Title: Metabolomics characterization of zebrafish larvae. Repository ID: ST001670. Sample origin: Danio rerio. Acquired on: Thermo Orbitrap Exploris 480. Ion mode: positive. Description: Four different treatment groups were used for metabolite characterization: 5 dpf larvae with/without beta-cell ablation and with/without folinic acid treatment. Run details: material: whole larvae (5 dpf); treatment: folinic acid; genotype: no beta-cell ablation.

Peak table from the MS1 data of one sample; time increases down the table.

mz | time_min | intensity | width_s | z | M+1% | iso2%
202.144 | 2.47 | 2.3e5 | 5 | - | - | -
274.201 | 2.47 | 2.2e5 | 12 | - | - | -
208.170 | 2.47 | 2.1e5 | 6 | - | - | -
336.311 | 2.47 | 2.1e5 | 7 | - | - | -
317.113 | 2.47 | 1.8e5 | 4 | - | - | -
616.463 | 2.47 | 1.8e5 | 7 | - | - | -
620.365 | 2.47 | 1.7e5 | 5 | - | - | -
293.150 | 2.47 | 1.5e5 | 6 | - | - | -
272.222 | 2.47 | 1.4e5 | 5 | - | - | -
264.196 | 2.47 | 1.2e5 | 6 | - | - | -
540.259 | 2.47 | 1.2e5 | 5 | - | - | -
380.337 | 2.47 | 1.1e5 | 7 | - | - | -
285.170 | 2.47 | 1.1e5 | 19 | - | - | -
346.223 | 2.47 | 1.0e5 | 18 | - | - | -
285.254 | 2.47 | 1.0e5 | 4 | - | - | -
170.118 | 2.47 | 9.2e4 | 5 | - | - | -
228.159 | 2.47 | 9.1e4 | 14 | - | - | -
169.122 | 2.47 | 8.9e4 | 10 | - | - | -
294.154 | 2.47 | 7.5e4 | 3 | - | - | -
329.195 | 2.47 | 7.1e4 | 6 | - | - | -
474.306 | 2.48 | 1.6e5 | 5 | - | - | -
304.081 | 2.48 | 1.2e5 | 4 | - | - | -
501.359 | 2.48 | 1.2e5 | 10 | 2 | 51 | -
180.102 | 2.48 | 1.1e5 | 7 | - | - | -
473.327 | 2.48 | 9.0e4 | 5 | - | - | -
89.835 | 2.48 | 8.4e4 | 3 | - | - | -
278.160 | 2.48 | 6.9e4 | 7 | - | - | -
233.154 | 2.48 | 6.7e4 | 4 | - | - | -
524.228 | 2.48 | 6.6e4 | 4 | - | - | -
898.544 | 2.49 | 4.0e5 | 6 | 1 | 47 | -
303.073 | 2.49 | 2.6e5 | 5 | - | - | -
464.283 | 2.49 | 1.4e5 | 5 | - | - | -
451.314 | 2.49 | 1.4e5 | 6 | - | - | -
319.284 | 2.49 | 1.3e5 | 7 | - | - | -
197.117 | 2.49 | 1.2e5 | 16 | - | - | -
285.080 | 2.49 | 1.2e5 | 5 | - | - | -
468.390 | 2.49 | 1.1e5 | 7 | - | - | -
523.372 | 2.49 | 9.8e4 | 10 | - | - | -
152.040 | 2.49 | 9.5e4 | 5 | - | - | -
340.233 | 2.49 | 9.4e4 | 6 | - | - | -
77.039 | 2.50 | 4.6e5 | 5 | - | - | -
274.111 | 2.50 | 3.9e5 | 5 | - | - | -
367.269 | 2.50 | 3.6e5 | 5 | - | - | -
290.160 | 2.50 | 3.2e5 | 5 | - | - | -
343.259 | 2.50 | 3.1e5 | 4 | 1 | 29 | -
193.101 | 2.50 | 2.4e5 | 7 | - | - | -
335.294 | 2.50 | 2.4e5 | 8 | - | - | -
229.143 | 2.50 | 1.6e5 | 5 | - | - | -
283.154 | 2.50 | 1.5e5 | 16 | - | - | -
199.169 | 2.50 | 1.5e5 | 5 | - | - | -
181.159 | 2.50 | 1.5e5 | 5 | - | - | -
304.175 | 2.50 | 1.2e5 | 26 | - | - | -
301.165 | 2.50 | 1.2e5 | 4 | - | - | -
254.212 | 2.50 | 1.2e5 | 6 | - | - | -
556.442 | 2.50 | 1.1e5 | 7 | - | - | -
163.148 | 2.50 | 1.1e5 | 5 | - | - | -
368.001 | 2.50 | 1.1e5 | 5 | - | - | -
296.152 | 2.50 | 1.0e5 | 12 | - | - | -
187.016 | 2.50 | 1.0e5 | 7 | - | - | -
370.190 | 2.50 | 9.7e4 | 4 | - | - | -
319.068 | 2.50 | 9.4e4 | 4 | - | - | -
201.015 | 2.50 | 9.2e4 | 4 | - | - | -
823.597 | 2.50 | 8.8e4 | 16 | - | - | -
204.084 | 2.50 | 8.4e4 | 26 | - | - | -
93.057 | 2.50 | 8.4e4 | 3 | - | - | -
335.045 | 2.50 | 7.8e4 | 5 | - | - | -
765.554 | 2.50 | 7.3e4 | 7 | - | - | -
89.947 | 2.50 | 7.0e4 | 5 | - | - | -
82.053 | 2.52 | 5.4e5 | 46 | - | - | -
151.033 | 2.52 | 4.7e5 | 7 | - | - | -
455.051 | 2.52 | 4.0e5 | 3 | 1 | 25 | -
366.003 | 2.52 | 3.1e5 | 5 | - | - | -
198.185 | 2.52 | 2.9e5 | 5 | - | - | -
791.675 | 2.52 | 2.6e5 | 13 | - | - | -
834.601 | 2.52 | 2.1e5 | 4 | 1 | 49 | -
249.170 | 2.52 | 2.0e5 | 5 | - | - | -
599.625 | 2.52 | 1.8e5 | 10 | - | - | -
621.488 | 2.52 | 1.8e5 | 5 | - | - | -
290.142 | 2.52 | 1.7e5 | 12 | - | - | -
792.517 | 2.52 | 1.5e5 | 6 | - | - | -
598.621 | 2.52 | 1.5e5 | 5 | - | - | -
168.035 | 2.52 | 1.4e5 | 7 | - | - | -
336.202 | 2.52 | 1.3e5 | 5 | - | - | -
185.038 | 2.52 | 1.3e5 | 4 | - | - | -
424.364 | 2.52 | 1.2e5 | 7 | - | - | -
401.980 | 2.52 | 1.1e5 | 4 | - | - | -
207.159 | 2.52 | 1.1e5 | 5 | - | - | -
109.101 | 2.52 | 1.0e5 | 19 | - | - | -
832.586 | 2.52 | 9.2e4 | 6 | - | - | -
872.532 | 2.52 | 8.2e4 | 9 | - | - | -
268.264 | 2.52 | 7.5e4 | 8 | - | - | -
261.124 | 2.52 | 7.3e4 | 3 | - | - | -
434.275 | 2.52 | 6.8e4 | 4 | - | - | -
806.570 | 2.53 | 6.0e5 | 5 | 1 | 60 | -
169.086 | 2.53 | 2.3e5 | 5 | - | - | -
790.672 | 2.53 | 1.7e5 | 9 | - | - | -
251.139 | 2.53 | 1.6e5 | 5 | - | - | -
97.065 | 2.53 | 1.6e5 | 16 | - | - | -
225.148 | 2.53 | 1.3e5 | 23 | - | - | -
324.993 | 2.53 | 1.2e5 | 5 | - | - | -
512.416 | 2.53 | 1.1e5 | 6 | - | - | -
331.129 | 2.53 | 1.0e5 | 3 | - | - | -
479.345 | 2.53 | 9.7e4 | 31 | - | - | -
119.060 | 2.53 | 9.5e4 | 5 | - | - | -
357.221 | 2.53 | 7.9e4 | 7 | - | - | -
561.536 | 2.53 | 7.2e4 | 6 | - | - | -
632.474 | 2.53 | 6.9e4 | 15 | - | - | -
388.298 | 2.53 | 6.8e4 | 9 | - | - | -
820.586 | 2.53 | 6.7e4 | 6 | - | - | -
358.089 | 2.54 | 6.8e5 | 4 | 1 | 14 | -
518.333 | 2.54 | 2.9e5 | 5 | 1 | 39 | -
155.106 | 2.54 | 1.7e5 | 12 | - | - | -
350.327 | 2.54 | 1.3e5 | 13 | - | - | -
256.227 | 2.54 | 1.2e5 | 5 | - | - | -
100.063 | 2.54 | 1.1e5 | 7 | - | - | -
600.468 | 2.54 | 9.8e4 | 5 | - | - | -
644.495 | 2.54 | 8.4e4 | 8 | - | - | -
409.245 | 2.54 | 7.5e4 | 5 | - | - | -
688.520 | 2.54 | 7.5e4 | 8 | - | - | -
782.568 | 2.54 | 7.3e4 | 3 | - | - | -
247.154 | 2.55 | 1.2e5 | 6 | - | - | -
438.379 | 2.55 | 7.9e4 | 10 | - | - | -
282.191 | 2.55 | 7.5e4 | 3 | - | - | -
294.137 | 2.55 | 6.9e4 | 14 | - | - | -
326.254 | 2.56 | 5.3e5 | 7 | 1 | 18 | -
857.517 | 2.56 | 4.2e5 | 8 | 1 | 59 | -
113.096 | 2.56 | 1.7e5 | 6 | - | - | -
135.055 | 2.56 | 1.1e5 | 5 | - | - | -
115.075 | 2.57 | 7.1e4 | 17 | - | - | -
87.625 | 2.58 | 1.8e5 | 24 | - | - | -
786.601 | 2.59 | 2.6e5 | 8 | 1 | 49 | -
240.196 | 2.59 | 2.6e5 | 5 | - | - | -
344.228 | 2.59 | 1.7e5 | 5 | - | - | -
300.202 | 2.59 | 1.7e5 | 5 | - | - | -
202.180 | 2.59 | 1.2e5 | 7 | - | - | -
239.149 | 2.59 | 1.1e5 | 5 | - | - | -
228.079 | 2.59 | 1.1e5 | 6 | - | - | -
780.553 | 2.59 | 1.0e5 | 7 | - | - | -
784.585 | 2.59 | 1.0e5 | 5 | - | - | -
283.175 | 2.59 | 9.5e4 | 5 | - | - | -
336.133 | 2.59 | 7.8e4 | 3 | - | - | -
822.528 | 2.61 | 4.8e5 | 10 | 1 | 44 | -
758.570 | 2.61 | 4.5e5 | 4 | 1 | 47 | -
336.326 | 2.61 | 4.1e5 | 5 | - | - | -
888.560 | 2.61 | 3.9e5 | 9 | 1 | 56 | -
266.106 | 2.61 | 3.4e5 | 5 | - | - | -
371.004 | 2.61 | 2.9e5 | 5 | - | - | -
649.520 | 2.61 | 2.9e5 | 9 | 1 | 58 | -
732.553 | 2.61 | 2.5e5 | 4 | 1 | 41 | -
345.220 | 2.61 | 2.3e5 | 7 | - | - | -
562.359 | 2.61 | 2.2e5 | 5 | 1 | 37 | -
611.504 | 2.61 | 2.2e5 | 5 | 1 | 34 | -
373.098 | 2.61 | 2.0e5 | 6 | - | - | -
537.536 | 2.61 | 1.9e5 | 5 | 1 | 43 | -
183.101 | 2.61 | 1.9e5 | 10 | - | - | -
748.586 | 2.61 | 1.7e5 | 6 | - | - | -
432.280 | 2.61 | 1.5e5 | 4 | - | - | -
388.254 | 2.61 | 1.5e5 | 5 | - | - | -
370.280 | 2.61 | 1.5e5 | 3 | - | - | -
214.970 | 2.61 | 1.4e5 | 5 | - | - | -
242.211 | 2.61 | 1.4e5 | 4 | - | - | -
210.103 | 2.61 | 1.3e5 | 6 | - | - | -
212.201 | 2.61 | 1.3e5 | 6 | - | - | -
87.736 | 2.61 | 1.2e5 | 15 | - | - | -
476.307 | 2.61 | 1.2e5 | 5 | - | - | -
195.123 | 2.61 | 1.1e5 | 6 | - | - | -
486.379 | 2.61 | 1.1e5 | 5 | - | - | -
325.249 | 2.61 | 1.0e5 | 4 | - | - | -
414.306 | 2.61 | 1.0e5 | 4 | - | - | -
258.206 | 2.61 | 9.8e4 | 5 | - | - | -
276.126 | 2.61 | 9.6e4 | 10 | - | - | -
570.458 | 2.61 | 9.2e4 | 9 | - | - | -
871.532 | 2.61 | 8.8e4 | 5 | - | - | -
408.115 | 2.61 | 8.8e4 | 3 | - | - | -
746.607 | 2.61 | 8.7e4 | 14 | - | - | -
84.510 | 2.61 | 8.3e4 | 4 | - | - | -
568.312 | 2.61 | 8.3e4 | 6 | - | - | -
204.105 | 2.61 | 8.1e4 | 8 | - | - | -
718.578 | 2.61 | 8.0e4 | 6 | - | - | -
564.320 | 2.61 | 7.4e4 | 3 | - | - | -
241.180 | 2.61 | 7.1e4 | 8 | - | - | -
273.168 | 2.61 | 7.1e4 | 4 | - | - | -
151.112 | 2.61 | 6.7e4 | 8 | - | - | -
599.504 | 2.62 | 4.2e5 | 5 | 1 | 38 | -
811.529 | 2.62 | 3.4e5 | 12 | - | - | -
774.601 | 2.62 | 2.4e5 | 7 | 1 | 47 | -
581.240 | 2.62 | 2.1e5 | 4 | 1 | 51 | -
746.569 | 2.62 | 2.0e5 | 8 | 1 | 65 | -
224.038 | 2.62 | 1.2e5 | 5 | - | - | -
271.119 | 2.62 | 1.1e5 | 8 | - | - | -
397.310 | 2.62 | 8.5e4 | 5 | - | - | -
81.620 | 2.62 | 8.1e4 | 3 | - | - | -
566.336 | 2.63 | 6.7e5 | 5 | 1 | 30 | -
82.052 | 2.63 | 5.7e5 | 5 | - | - | -
158.117 | 2.63 | 3.1e5 | 7 | - | - | -
211.133 | 2.63 | 2.9e5 | 11 | - | - | -
859.532 | 2.63 | 2.7e5 | 8 | 1 | 58 | -
446.095 | 2.63 | 2.7e5 | 5 | 1 | 26 | -
270.279 | 2.63 | 1.0e5 | 5 | - | - | -
415.321 | 2.63 | 9.4e4 | 4 | - | - | -
